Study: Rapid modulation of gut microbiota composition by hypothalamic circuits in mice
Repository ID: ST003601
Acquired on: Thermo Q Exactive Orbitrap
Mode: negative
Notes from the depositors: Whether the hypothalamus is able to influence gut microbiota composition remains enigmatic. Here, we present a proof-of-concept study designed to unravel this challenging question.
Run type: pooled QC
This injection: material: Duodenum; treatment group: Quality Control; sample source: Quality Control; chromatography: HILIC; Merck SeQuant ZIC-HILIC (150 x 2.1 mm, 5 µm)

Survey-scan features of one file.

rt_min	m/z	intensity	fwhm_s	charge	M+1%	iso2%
13.47	559.205	5.2e6	13	1	16	-
13.52	386.034	1.1e6	16	1	10	-
13.73	61.988	4.0e6	22	-	-	-
13.73	231.932	1.3e6	61	-	-	-
13.79	89.025	5.8e6	32	-	-	-
13.79	91.002	1.4e6	73	-	-	-
13.94	191.068	2.7e6	13	-	-	-
13.94	232.094	1.1e6	13	-	-	-
14.00	91.004	2.0e8	48	1	2	-
14.05	128.037	5.8e6	19	-	-	-
14.16	112.053	5.0e6	106	-	-	-
14.26	89.025	5.4e6	26	-	-	-
14.26	61.988	4.7e6	35	-	-	-
14.37	61.988	4.6e6	16	-	-	-
14.37	146.967	1.8e6	45	-	-	-
14.42	91.004	2.1e8	29	-	-	-
14.48	128.037	2.1e6	26	-	-	-
14.58	228.065	3.3e7	19	1	6	1
14.58	168.044	5.2e6	19	1	4	1
14.58	411.130	1.3e6	16	1	10	-
14.64	91.004	1.9e8	13	-	-	-
14.69	93.009	2.1e6	25	-	-	-
14.74	89.025	5.9e6	22	-	-	-
14.79	61.988	2.6e6	16	-	-	-
14.79	128.037	2.0e6	16	-	-	-
14.90	130.089	3.1e6	13	-	-	-
14.90	163.026	1.2e6	13	1	5	-
14.95	207.052	1.0e6	19	1	10	-
15.01	80.975	1.1e6	93	-	-	-
15.06	194.928	1.6e7	10	-	-	-
15.06	96.961	1.0e7	13	-	-	-
15.12	91.004	2.0e8	26	1	2	-
15.12	231.932	1.3e6	77	-	-	-
15.17	61.988	5.3e6	22	-	-	-
15.33	92.008	4.7e6	26	-	-	-
15.54	91.002	1.6e6	74	-	-	-
15.70	61.988	5.3e6	23	-	-	-
15.76	146.967	3.0e6	48	-	-	-
15.81	93.009	2.1e6	74	-	-	-
15.87	91.004	2.0e8	48	-	-	-
15.87	128.037	4.4e6	77	-	-	-
16.08	61.988	5.8e6	19	-	-	-
16.08	112.053	2.8e6	42	-	-	-
16.14	154.063	2.7e7	13	1	6	-
16.14	163.075	6.4e6	13	-	-	-
16.14	217.058	2.9e6	16	1	6	-
16.14	309.132	1.6e6	13	-	-	-
16.29	91.004	2.2e8	48	1	2	-
16.35	61.988	5.6e6	45	-	-	-
16.51	173.105	1.0e7	13	1	6	-
16.51	89.025	5.6e6	55	-	-	-
16.94	91.001	1.6e6	26	-	-	-
17.10	89.025	5.9e6	77	-	-	-
17.15	61.988	5.6e6	35	-	-	-
17.26	91.004	2.2e8	52	1	2	-
17.32	128.037	3.7e6	38	-	-	-
17.37	112.053	2.1e6	49	-	-	-
17.53	128.037	4.0e6	45	-	-	-
17.53	91.001	1.4e6	39	-	-	-
17.85	61.988	5.7e6	45	-	-	-
17.91	160.843	1.7e6	39	-	-	-
18.02	162.840	2.1e6	32	-	-	-
18.07	91.004	2.3e8	35	1	2	-
18.07	146.967	6.3e6	109	-	-	-
18.34	91.004	2.2e8	19	1	2	1
18.55	89.025	5.4e6	39	-	-	-
18.60	91.004	2.0e8	19	1	3	1
18.71	91.004	2.3e8	26	1	2	-
18.93	61.988	5.6e6	10	-	-	-
19.03	91.004	2.3e8	13	-	-	-
19.09	89.025	5.5e6	23	-	-	-
19.09	112.053	2.0e6	52	-	-	-
19.14	91.004	2.2e8	29	-	-	-
19.14	160.843	3.2e6	64	-	-	-
19.41	128.037	4.0e6	100	-	-	-
19.41	80.975	1.2e6	216	-	-	-
19.52	91.004	2.4e8	19	1	2	-
19.52	61.988	5.5e6	42	-	-	-
19.62	146.967	8.3e6	148	-	-	-
19.68	89.025	5.4e6	48	-	-	-
19.68	214.881	2.7e6	84	-	-	-
19.73	162.840	4.0e6	93	-	-	-
19.79	89.025	5.1e6	26	-	-	-
19.79	160.843	4.0e6	48	-	-	-
19.84	91.004	2.2e8	19	1	2	-
20.11	91.004	2.2e8	10	1	2	-
20.16	91.004	2.2e8	13	1	2	-
20.27	91.004	2.3e8	45	1	2	-
20.27	160.843	4.2e6	38	-	-	-
20.48	128.037	3.5e6	32	-	-	-
20.48	80.975	1.1e6	106	-	-	-
20.53	174.957	2.9e6	35	1	3	1
20.91	91.004	2.2e8	29	1	2	-
20.96	89.025	5.1e6	58	-	-	-
21.01	160.843	4.7e6	19	-	-	-
21.28	91.004	2.2e8	26	-	-	-
21.49	160.843	5.0e6	36	-	-	-
21.55	112.053	2.0e6	177	-	-	-
21.55	111.021	1.1e6	16	-	-	-
21.60	93.009	2.2e6	10	-	-	-
